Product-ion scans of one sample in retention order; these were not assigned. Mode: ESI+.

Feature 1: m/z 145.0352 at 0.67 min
strong (>30%): 122.0192 121.9661 84.9598
medium (5-30%): 120.9808 102.9702 72.0810 62.9294
weak (<5%): 103.9555 97.0076 85.9632 56.9652

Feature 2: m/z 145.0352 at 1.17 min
strong (>30%): 122.0192 121.9662 84.9598
medium (5-30%): 120.9808 103.9555 102.9703 62.9295
weak (<5%): 97.0076 85.9631 72.0811 56.9653

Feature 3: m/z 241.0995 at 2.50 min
strong (>30%): 241.0996 222.0857 209.0540 181.0591 127.0123
medium (5-30%): 223.0892 210.0574 191.0432 182.0626 165.0280 154.0229 128.0156 67.0545
weak (<5%): 192.0464 167.0075 166.0312 154.0781 153.0281 143.0071

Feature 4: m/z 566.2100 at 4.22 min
strong (>30%): 543.1942 525.1837 445.2262 427.2155
medium (5-30%): 526.1861 463.2356 446.2308 428.2209 409.2045
weak (<5%): 544.1943

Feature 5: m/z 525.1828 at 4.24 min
strong (>30%): 525.1813 445.2263 427.2150
medium (5-30%): 463.2392 446.2305 409.2038
weak (<5%): 146.1091 89.0599

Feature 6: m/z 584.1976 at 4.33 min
strong (>30%): 427.1934 409.1829
medium (5-30%): 543.1708 525.1614 507.1526 445.2040 428.1958 410.1861 408.1766 407.1668 389.1563
weak (<5%): 526.1652 446.2094 426.1900 425.1774 361.1610 355.2657

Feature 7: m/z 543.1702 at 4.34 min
strong (>30%): 427.1925 409.1827
medium (5-30%): 525.1620 445.2065 428.1987 410.1863 408.1793 407.1670
weak (<5%): 543.1707 463.2141 426.1981 360.9897 226.2509

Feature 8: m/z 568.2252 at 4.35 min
strong (>30%): 527.1981 447.2414 429.2307 411.2206
medium (5-30%): 545.2066 528.2021 509.1881 491.1761 488.3053 487.3010 469.2934 465.2473 448.2469 412.2231 393.2087
weak (<5%): 546.2117 510.1942 470.2971 430.2340

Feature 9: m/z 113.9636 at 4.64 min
strong (>30%): 72.9374 71.0294
medium (5-30%): 113.9636 96.0809 91.0011 90.9477 80.0346
weak (<5%): 108.9583 100.0244 91.9995 90.0009 81.9961 71.9405 62.0243

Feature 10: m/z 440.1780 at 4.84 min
strong (>30%): 335.1888 317.1789
medium (5-30%): 362.2925 361.2844 353.1986 346.3866 241.1017 135.9292
weak (<5%): 60.0446 51.9272

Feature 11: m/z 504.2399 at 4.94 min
strong (>30%): 463.2143 445.2038 427.1921 409.1830
medium (5-30%): 446.2099 428.1968 425.1774 408.1762 407.1664 405.1502
weak (<5%): 481.2283 468.2178 440.3100 427.3216 426.1937 410.1861 393.1528 389.1567 285.6868 116.0577 95.0857

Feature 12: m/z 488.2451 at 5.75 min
strong (>30%): 429.2086 411.1981
medium (5-30%): 447.2180 430.2117 427.1917 412.2002 410.1978 409.1823
weak (<5%): 465.2309 452.2260 446.2065 441.1712 428.2093 425.1788 407.1674 335.1460

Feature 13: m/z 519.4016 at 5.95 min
strong (>30%): 519.4023
medium (5-30%): 184.0733
weak (<5%): 288.8261 233.0601 139.8453 84.8660 79.0537

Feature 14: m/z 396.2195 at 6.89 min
strong (>30%): 355.1930 337.1823
medium (5-30%): 378.2092 356.1956 338.1855 336.1865 335.1672
weak (<5%): 354.1977 353.1776 112.9998

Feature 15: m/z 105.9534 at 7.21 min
strong (>30%): 64.9276
medium (5-30%): 64.9550 64.0162
weak (<5%): 95.0487 62.0417 60.0448

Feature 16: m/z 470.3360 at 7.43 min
strong (>30%): 470.3365 321.2760
medium (5-30%): 322.2788
weak (<5%): 213.0885

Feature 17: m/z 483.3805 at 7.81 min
strong (>30%): 483.3831
medium (5-30%): 449.1103 262.9947 259.9836 124.8577 90.9767 89.0598

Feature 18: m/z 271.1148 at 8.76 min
strong (>30%): 271.1149 184.8893
medium (5-30%): 230.1400 135.0030
weak (<5%): 124.0873 71.0861 51.9090

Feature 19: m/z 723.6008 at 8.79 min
strong (>30%): 723.6035
medium (5-30%): 669.8362 430.7753 264.0539 178.2272 132.9840 130.1679 95.0932 59.0498
weak (<5%): 70.0739 57.0339

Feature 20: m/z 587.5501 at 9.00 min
strong (>30%): 587.5479 459.3230
medium (5-30%): 382.6635 364.4496 284.6852 262.2530 184.8884 80.9479 79.9953 72.9498 68.9533

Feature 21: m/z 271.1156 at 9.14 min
strong (>30%): 271.1153 184.8889
medium (5-30%): 230.1411 162.9982 148.0877 135.0029
weak (<5%): 231.1251 225.1114 185.8897 64.9780 54.0226

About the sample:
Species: Mus musculus
Acquired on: Q Exactive
Preparation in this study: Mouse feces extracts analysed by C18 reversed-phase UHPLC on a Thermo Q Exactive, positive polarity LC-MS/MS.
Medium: high-fat diet
Genotype: Fpr1 knockout
Material: feces
Title: SEED - Fpr1
Tags: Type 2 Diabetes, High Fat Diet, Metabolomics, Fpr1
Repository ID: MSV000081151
